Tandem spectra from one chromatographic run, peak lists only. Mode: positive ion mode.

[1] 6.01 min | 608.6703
608.670  999
296.318  221
352.385  141
590.660  66
300.315  61
132.959  48

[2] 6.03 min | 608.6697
608.669  999
352.385  288
296.318  197
590.670  67
591.669  62
353.384  41
297.321  40
357.387  39
553.250  37

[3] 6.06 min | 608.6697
608.671  999
352.387  299
296.319  245
590.657  95
353.388  81
591.654  50

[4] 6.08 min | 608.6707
608.670  999
296.317  159
352.384  127
590.659  63
297.321  58
353.389  39
356.384  32
300.307  26

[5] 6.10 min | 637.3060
581.242  999
525.179  471
393.078  370
337.014  337
637.307  296
582.245  257
526.184  127
147.089  92
394.084  74
469.113  68
239.029  43
338.014  40
583.251  39
83.014  30

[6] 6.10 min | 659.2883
659.288  999

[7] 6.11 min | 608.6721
608.672  999
352.386  208
296.320  162
590.656  60
297.321  51
353.391  46
300.316  38
606.672  31

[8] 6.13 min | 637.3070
581.240  999
393.078  470
337.013  464
525.179  460
582.243  403
637.302  210
526.180  111
583.247  95
394.083  91
147.088  85
239.031  69
469.110  65
227.027  41
295.097  41

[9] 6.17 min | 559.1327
559.128  999
357.059  72
311.289  37
283.255  37

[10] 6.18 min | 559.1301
559.129  999
225.040  49
224.048  41
301.048  38
299.049  36
223.045  35
227.021  34
286.996  33
357.059  32
355.060  30
356.059  26
226.025  26
73.010  23
373.090  18

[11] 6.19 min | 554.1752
355.060  999
223.045  728
299.050  569
225.025  499
284.996  400
356.061  280
300.049  222
357.057  200
224.047  165
371.093  147
266.985  141
281.036  128
285.997  128
226.029  90

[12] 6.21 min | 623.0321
623.032  999
540.004  876
477.985  330
558.015  292
393.963  202
475.989  196
455.983  156
413.969  132
415.967  122
541.005  99
331.942  95
351.949  78
289.929  61
457.979  54

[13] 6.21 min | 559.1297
559.130  999
357.058  65
223.044  37
225.041  29
301.047  28
286.992  24
355.060  21
358.059  21
300.049  20
227.022  19
299.047  19
224.046  17
356.060  17
226.026  15

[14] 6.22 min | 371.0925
284.996  999
266.984  461
299.048  426
268.964  422
285.994  273
73.008  249
286.992  179
267.983  139
283.016  132
303.009  119
167.031  108
300.052  99
281.037  92
91.021  91

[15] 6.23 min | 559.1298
559.129  999
357.058  87
223.045  57
301.047  45
286.995  36
225.038  32
284.995  31
226.025  31
224.046  30
358.060  29
356.058  28
299.048  27
227.022  27
355.058  23

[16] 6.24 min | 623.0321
623.031  999
540.004  790
477.985  290
558.015  265
475.989  178
393.962  177
455.983  149
415.966  113
413.970  107
541.007  93
331.942  87
351.951  73
289.930  55
457.977  53

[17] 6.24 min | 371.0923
284.996  999
266.984  415
268.965  315
299.049  314
285.996  235
73.009  211
286.994  121
281.035  111
303.006  111
283.018  101
167.032  100
149.018  98
91.023  90
250.952  85

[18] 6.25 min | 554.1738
355.061  999
223.045  904
299.048  812
284.996  546
225.024  534
356.061  351
357.058  250
300.049  185
224.045  152
281.037  151
266.982  146
285.994  146
371.094  138
301.047  122

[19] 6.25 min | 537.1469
355.060  999
284.996  953
223.045  637
299.049  630
225.025  536
356.061  429
266.983  284
357.056  278
285.996  226
73.008  204
371.093  176
224.046  174
281.037  174
300.049  151

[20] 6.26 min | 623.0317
623.032  999
540.004  859
477.985  333
558.016  302
475.989  209
393.963  208
455.981  157
541.006  124
413.970  117
331.944  113
415.965  110
351.950  80
289.929  65
457.978  61

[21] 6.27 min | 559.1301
559.130  999
301.046  81
286.996  70
223.045  68
225.027  67
299.049  60
358.058  43
227.020  42
301.203  39
224.044  34
285.991  33
357.058  32
300.044  31
226.040  28

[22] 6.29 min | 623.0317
623.032  999
540.004  887
477.986  301
558.015  282
475.989  211
393.964  210
455.983  177
413.971  133
415.965  131
331.943  109
541.006  105
351.950  75
457.977  59
289.930  55

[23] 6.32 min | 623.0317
623.031  999
540.003  881
477.986  334
558.015  291
393.963  214
475.990  203
455.983  184
415.967  118
413.970  115
331.943  106
541.008  95
351.949  82
289.929  67
353.946  56

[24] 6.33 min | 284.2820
284.281  999
102.058  123
88.043  63
158.129  49
152.992  39

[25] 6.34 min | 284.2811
284.280  999
102.059  66
240.249  59
69.030  43

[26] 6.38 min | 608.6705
608.669  999
296.319  249
352.383  136
353.388  51
590.658  49
297.325  37
591.662  31
606.659  31
300.311  24
324.353  20
338.367  20
356.385  19
382.297  13
311.287  13

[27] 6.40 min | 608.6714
608.671  999
296.318  196
352.383  145
590.659  89
591.663  46
297.327  40
353.391  36
356.380  31
606.669  23
300.313  21
354.398  16
179.043  14
216.900  12
237.096  12

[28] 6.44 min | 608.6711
608.670  999
296.318  220
352.384  190
590.656  67
353.388  51
297.326  44
591.659  39
300.312  29
356.379  20
357.376  16

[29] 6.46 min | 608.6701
608.670  999
352.384  172
296.319  170
590.655  70
353.385  62
297.322  45
591.665  32
356.377  26
300.311  23
606.649  21
338.366  17
298.324  14
354.385  12

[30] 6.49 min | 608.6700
608.669  999
296.319  167
352.384  161
353.390  50
590.658  41
300.312  41
591.658  38
297.324  30
606.656  24
592.668  16
356.381  15
338.363  12
357.387  8
282.307  8

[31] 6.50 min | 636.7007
636.704  999
324.353  198
352.383  164
635.145  77
634.150  60
356.372  39
328.346  39
619.693  37
325.360  36
618.697  33
357.386  29

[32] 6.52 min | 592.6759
592.675  999
310.300  46
284.994  26
162.880  26
210.125  25
355.063  24
295.131  19
311.303  19
547.273  18

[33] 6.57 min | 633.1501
633.150  999
357.058  117
355.059  59
356.062  55
223.045  54
299.049  36
284.997  36
301.046  35
358.057  34
225.041  33
286.995  29
224.048  29
361.017  27
300.050  27

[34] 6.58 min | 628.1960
355.060  999
223.045  521
299.049  482
356.060  372
284.996  368
225.024  275
359.019  244
357.058  215
371.092  198
300.050  142
281.036  133
266.984  102
285.997  98
429.084  96

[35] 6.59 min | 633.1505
633.150  999
357.057  104
223.045  56
355.061  56
299.049  50
356.060  47
301.046  47
286.993  41
358.059  38
225.037  36
284.997  34
300.051  31
224.045  30
361.017  30

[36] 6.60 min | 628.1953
355.060  999
223.045  543
299.048  471
284.995  382
356.061  349
225.025  250
359.019  227
357.059  221
371.093  201
281.037  118
224.046  112
300.049  103
266.984  100
429.082  95

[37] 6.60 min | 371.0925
284.995  999
299.049  438
266.984  388
73.009  304
268.963  257
285.996  180
286.991  102
149.019  95
283.019  92
91.021  91
267.984  86
167.030  79
368.418  77
303.005  73

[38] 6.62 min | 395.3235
211.128  999
69.031  703
251.163  590
199.127  581
157.077  505
253.178  476
213.143  458
171.092  399
83.050  389
169.078  388
197.112  378
377.310  359
223.130  345
183.095  341

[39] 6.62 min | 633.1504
633.150  999
357.058  124
223.044  67
355.059  59
356.062  53
358.059  47
225.039  45
301.047  41
286.992  38
299.051  37
284.995  28
224.043  27
373.089  27
361.021  27

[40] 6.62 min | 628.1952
355.061  999
223.045  612
299.049  580
284.996  456
356.061  371
225.024  276
359.019  240
371.092  186
357.058  166
300.051  148
266.984  133
281.037  132
224.045  111
360.023  96

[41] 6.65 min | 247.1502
124.057  999
148.061  399
165.088  101
125.056  79
83.024  49

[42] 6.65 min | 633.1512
633.150  999
324.351  247
352.386  236
357.057  136
618.690  109
299.052  75
619.698  74
241.078  71
301.047  62
328.347  54

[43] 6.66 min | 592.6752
592.675  999
310.302  63
309.315  16
589.479  15
162.885  15
311.283  15

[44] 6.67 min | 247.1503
124.057  999
148.061  315
107.028  151
125.058  87
165.090  80
160.051  38
149.064  36

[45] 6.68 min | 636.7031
636.703  999
352.385  166
324.351  137
635.146  88
618.692  80
634.145  60
353.392  38
325.356  30
328.351  24
619.703  24
356.394  23
633.161  19
581.244  17
242.830  16

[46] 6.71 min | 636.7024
636.701  999
352.383  168
324.349  119
618.690  79
353.387  59
635.160  50
634.152  47
619.697  36
328.355  29
80.912  20
565.241  19
554.373  18
633.147  18
634.722  17

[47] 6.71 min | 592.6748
592.676  999
310.301  43
327.330  19
311.297  17
283.247  13
590.657  12

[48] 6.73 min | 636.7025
636.703  999
352.385  142
324.351  123
325.352  45
635.155  42
353.392  32
328.348  32
619.705  28
618.691  27
634.150  27
356.378  26
565.245  24
633.150  20
621.305  18

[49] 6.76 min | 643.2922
643.293  999
413.259  30

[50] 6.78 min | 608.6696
608.671  999
296.318  182
352.384  166
590.661  66
353.389  53
297.322  43
591.662  32
606.654  27
356.378  21
300.312  20
338.368  9
592.671  9
324.349  8
282.301  6

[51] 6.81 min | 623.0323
623.032  999
540.004  801
558.015  296
477.985  294
393.962  172
475.990  167
455.983  149
413.971  107
415.965  102
541.006  96
331.943  95
620.705  76
351.951  70
457.979  62

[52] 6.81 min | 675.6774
338.332  999
321.303  300
339.334  244
303.292  156
149.106  102
322.306  90
97.067  75
128.079  66
135.089  62
121.071  56
304.297  51
111.086  47
142.095  47
170.131  44

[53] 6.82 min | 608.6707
608.670  999
296.319  221
352.384  214
590.661  75
297.322  50
591.662  45
353.387  43
606.665  22
300.314  21
356.386  17
592.669  12
282.302  8
606.593  7
324.351  7

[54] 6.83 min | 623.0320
623.032  999
540.004  870
477.985  342
558.015  287
475.990  215
393.962  215
455.983  184
413.970  130
415.966  119
331.942  111
541.007  96
620.708  82
351.951  77
289.931  64

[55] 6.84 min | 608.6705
608.671  999
296.319  225
352.385  195
297.323  69
590.661  54
353.384  51
356.378  33
606.661  27
591.666  25
300.312  24
282.300  11
592.667  11
324.357  10
338.368  8

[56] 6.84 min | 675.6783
338.331  999
321.303  314
339.335  266
303.291  175
135.089  76
304.295  59
149.106  55
322.309  54
97.067  49
340.340  47
123.087  42
163.122  42
226.197  40
240.216  37

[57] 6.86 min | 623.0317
623.032  999
540.004  809
477.985  304
558.015  244
393.963  177
475.990  162
455.982  161
413.970  119
415.966  116
331.942  94
541.007  91
620.707  81
351.951  66
289.929  59

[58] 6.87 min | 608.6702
608.669  999
296.318  212
352.383  172
590.659  58
353.387  54
297.318  42
591.660  40
606.655  32
356.377  22
300.310  20
338.368  15
301.315  10
282.304  8
355.062  7

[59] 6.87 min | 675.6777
338.331  999
321.306  261
339.332  260
303.289  191
163.123  126
121.070  120
128.078  98
322.306  95
268.251  92
135.089  78
111.046  76
95.050  69
111.083  64
184.864  55

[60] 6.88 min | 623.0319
623.032  999
540.003  816
477.985  313
558.014  259
393.962  189
475.989  172
455.983  157
413.970  129
415.965  108
331.943  101
541.007  101
620.709  85
351.950  73
289.932  56

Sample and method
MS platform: impact HD
Sample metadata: run type: standard; material: EQPQKE standard mix
Title: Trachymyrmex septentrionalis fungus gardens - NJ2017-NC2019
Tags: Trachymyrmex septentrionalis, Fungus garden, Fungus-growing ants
